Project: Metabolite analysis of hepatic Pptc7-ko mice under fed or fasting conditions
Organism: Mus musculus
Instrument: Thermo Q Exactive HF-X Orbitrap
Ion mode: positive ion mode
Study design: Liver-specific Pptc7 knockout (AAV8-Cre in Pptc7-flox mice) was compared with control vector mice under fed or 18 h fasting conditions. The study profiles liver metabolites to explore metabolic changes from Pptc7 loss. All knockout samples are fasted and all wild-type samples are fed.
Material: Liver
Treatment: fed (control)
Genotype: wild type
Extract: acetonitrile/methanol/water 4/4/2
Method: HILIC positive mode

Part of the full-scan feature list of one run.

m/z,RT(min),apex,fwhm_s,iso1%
452.3738,7.75,4.0e5,3,-
145.0971,7.75,2.7e5,4,-
428.3747,7.76,1.7e6,3,27
112.0509,7.76,9.8e5,6,-
124.0871,7.76,9.0e5,18,-
244.0928,7.76,7.9e5,6,13
236.0379,7.76,6.5e5,14,-
266.0746,7.76,6.2e5,7,-
139.1230,7.76,4.2e5,53,-
302.1458,7.76,3.8e5,6,-
478.2931,7.76,2.8e5,4,-
188.0542,7.77,1.4e6,7,8
166.0723,7.77,1.2e6,8,7
252.0154,7.77,1.0e6,10,-
323.0024,7.77,5.4e5,10,-
219.9804,7.77,3.1e5,9,-
224.1253,7.77,3.1e5,7,-
301.9833,7.77,2.4e5,10,-
414.3577,7.78,4.2e5,3,-
412.3421,7.78,4.1e5,3,-
414.3216,7.78,3.1e5,3,-
195.0114,7.78,2.4e5,13,-
422.3261,7.79,1.6e6,4,30
275.2774,7.79,2.4e5,20,-
300.2778,7.79,2.2e5,2,-
74.0971,7.80,1.4e6,6,-
420.3097,7.80,4.0e5,4,37
211.0123,7.80,3.4e5,30,-
562.3508,7.80,2.2e5,3,-
736.5424,7.80,2.2e5,5,67
813.6838,7.81,2.7e6,3,52
526.2929,7.81,1.7e6,4,28
247.0164,7.81,1.2e6,8,8
811.6682,7.81,7.8e5,4,51
329.0193,7.81,7.6e5,8,-
339.1329,7.81,6.4e5,4,-
168.1495,7.81,5.1e5,21,-
835.6655,7.81,4.9e5,4,44
316.2481,7.81,4.1e5,7,17
212.1182,7.81,3.4e5,42,-
302.3052,7.81,3.0e5,20,-
548.2748,7.81,3.0e5,4,-
384.3118,7.81,2.8e5,4,-
432.2379,7.81,2.3e5,8,-
344.9934,7.81,2.2e5,7,-
473.2646,7.82,2.9e6,27,26
176.0294,7.82,2.6e6,10,7
150.9768,7.82,2.1e6,9,-
787.6680,7.82,1.6e6,3,45
685.4356,7.82,1.5e6,33,43
502.2929,7.82,1.3e6,3,32
167.1543,7.82,1.2e6,49,-
785.6525,7.82,1.2e6,3,52
358.2950,7.82,1.1e6,3,17
314.2323,7.82,1.1e6,4,16
680.4800,7.82,1.1e6,20,49
386.3263,7.82,8.9e5,3,26
415.2110,7.82,6.8e5,7,28
356.2791,7.82,6.1e5,3,-
708.5117,7.82,4.9e5,8,54
102.0918,7.82,4.8e5,7,-
248.2114,7.82,4.5e5,4,31
318.3001,7.82,4.3e5,35,-
799.6691,7.82,3.2e5,3,-
495.4155,7.82,3.1e5,4,-
809.6500,7.82,3.0e5,3,-
460.2690,7.82,2.6e5,7,-
801.6837,7.82,2.5e5,4,-
524.2748,7.82,2.2e5,6,-
256.1039,7.82,2.1e5,6,-
288.2895,7.83,5.7e5,41,20
552.4025,7.83,3.6e5,7,37
194.1652,7.83,3.1e5,11,-
759.6334,7.83,2.5e5,4,45
482.3242,7.85,1.5e6,4,31
590.3215,7.85,9.0e5,8,37
188.1757,7.85,4.5e5,26,-
504.3063,7.85,3.3e5,4,-
630.3357,7.85,2.4e5,6,-
545.3427,7.85,1.7e6,10,-
480.3084,7.85,1.0e6,3,31
368.2793,7.85,1.0e6,5,26
394.2939,7.85,6.2e5,4,26
172.1695,7.85,3.9e5,7,-
199.1805,7.85,3.1e5,4,-
135.1210,7.85,3.0e5,22,-
538.3867,7.85,2.8e5,7,-
307.0249,7.85,2.5e5,11,-
104.0710,7.85,2.2e5,45,-
299.0088,7.86,9.9e5,6,-
478.2928,7.86,6.8e5,4,27
731.6058,7.86,4.9e5,3,37
225.2073,7.86,4.6e5,29,18
113.1077,7.88,3.1e5,39,-
152.1069,7.88,2.3e5,7,-
146.1175,7.89,4.9e5,4,-
725.5565,7.90,1.2e6,4,44
203.0151,7.90,9.9e5,5,-
476.2747,7.90,8.4e5,3,28
701.5588,7.90,4.5e5,4,46
689.5590,7.90,3.6e5,3,-
562.3270,7.90,2.8e5,8,32
287.9925,7.90,2.3e5,6,-
218.1862,7.90,2.2e5,4,-
344.2794,7.91,2.4e6,3,21
510.3556,7.91,6.7e5,5,28
374.9948,7.91,3.7e5,7,-
558.2955,7.91,3.0e5,4,21
452.2769,7.91,2.7e5,3,-
624.3246,7.91,2.5e5,4,-
366.2618,7.91,2.3e5,4,-
147.0222,7.91,2.2e5,10,-
277.0145,7.91,2.1e5,11,-
205.1547,7.92,2.9e6,5,11
600.3263,7.92,8.4e5,4,27
116.0709,7.92,5.7e5,5,-
342.2637,7.92,5.2e5,4,-
361.2735,7.92,4.8e5,3,-
99.0920,7.92,3.5e5,2,-
616.2904,7.92,2.6e5,4,-
185.1648,7.93,2.2e6,6,9
494.3242,7.93,1.2e6,5,26
534.2956,7.93,1.1e6,4,27
241.2035,7.93,1.1e6,5,31
481.4001,7.93,7.6e5,4,43
594.3079,7.93,5.4e5,5,30
281.9520,7.93,3.8e5,8,-
603.2987,7.93,3.6e5,4,-
578.3298,7.93,3.5e5,5,42
271.9728,7.93,3.4e5,8,-
83.0610,7.94,2.8e6,116,-
202.9692,7.94,9.4e5,10,-
344.9844,7.94,9.1e5,6,9
284.9722,7.94,8.4e5,9,-
180.9783,7.94,6.8e5,9,-
120.9664,7.94,6.4e5,10,-
304.0079,7.94,4.5e5,8,-
79.9903,7.94,3.9e5,37,-
433.0045,7.94,3.3e5,8,-
228.0218,7.94,3.2e5,8,-
189.9698,7.94,3.2e5,7,-
516.3062,7.94,3.2e5,5,31
263.0314,7.94,3.0e5,9,-
262.9815,7.95,1.9e6,8,8
590.3217,7.95,1.3e6,3,37
351.0013,7.95,7.9e5,9,11
247.0039,7.95,7.9e5,7,15
426.9874,7.95,2.8e5,6,-
293.1065,7.96,3.7e5,4,-
566.3218,7.98,2.0e6,3,31
229.1911,7.98,1.2e6,6,13
90.0919,7.98,6.2e5,11,-
329.0069,7.98,3.1e5,6,-
206.0274,7.98,3.0e5,10,-
270.0017,7.98,2.4e5,9,-
468.3083,7.98,2.3e5,5,-
223.0083,7.98,2.3e5,10,-
99.0922,7.98,2.0e6,6,6
328.2480,7.98,1.2e6,2,-
708.5119,7.98,8.1e5,4,40
460.2695,7.98,3.1e5,3,-
244.9540,7.98,2.9e5,5,-
97.0765,7.98,2.7e5,51,-
340.2483,7.98,2.5e5,4,-
180.1018,7.98,2.1e5,4,-
88.0875,7.99,1.7e6,5,-
386.2900,7.99,1.2e6,3,22
197.9605,7.99,2.9e5,5,-
388.3059,7.99,2.7e5,5,-
482.3608,7.99,2.7e5,5,-
69.0454,7.99,2.5e5,10,-
80.9485,8.01,1.8e6,10,-
82.9455,8.01,7.1e5,10,-
121.9746,8.01,6.5e5,10,-
96.9223,8.01,5.2e5,10,-
372.3108,8.01,4.7e5,10,26
263.1754,8.01,4.6e5,5,17
326.2323,8.01,4.4e5,3,-
398.3264,8.01,3.8e5,9,28
198.8621,8.01,3.3e5,8,-
214.9426,8.01,3.2e5,8,-
370.2951,8.01,2.7e5,9,-
416.3368,8.01,2.7e5,5,-
426.3576,8.01,2.6e5,12,30
73.0767,8.01,2.6e5,8,-
216.9397,8.01,2.3e5,8,-
191.1214,8.01,2.1e5,4,-
118.0865,8.02,8.3e5,5,5
384.2744,8.02,7.3e5,4,20
400.3423,8.02,3.7e5,10,-
196.8651,8.02,3.3e5,8,-
361.2735,8.02,3.1e5,3,-
424.3420,8.02,2.1e5,10,38
124.0871,8.03,1.1e6,8,8
184.0732,8.03,3.5e5,7,-
156.9840,8.04,5.5e5,7,-
200.0075,8.04,3.6e5,7,-
302.2325,8.05,5.3e5,3,17
300.2169,8.06,7.0e5,4,18
552.4027,8.06,5.2e5,3,34
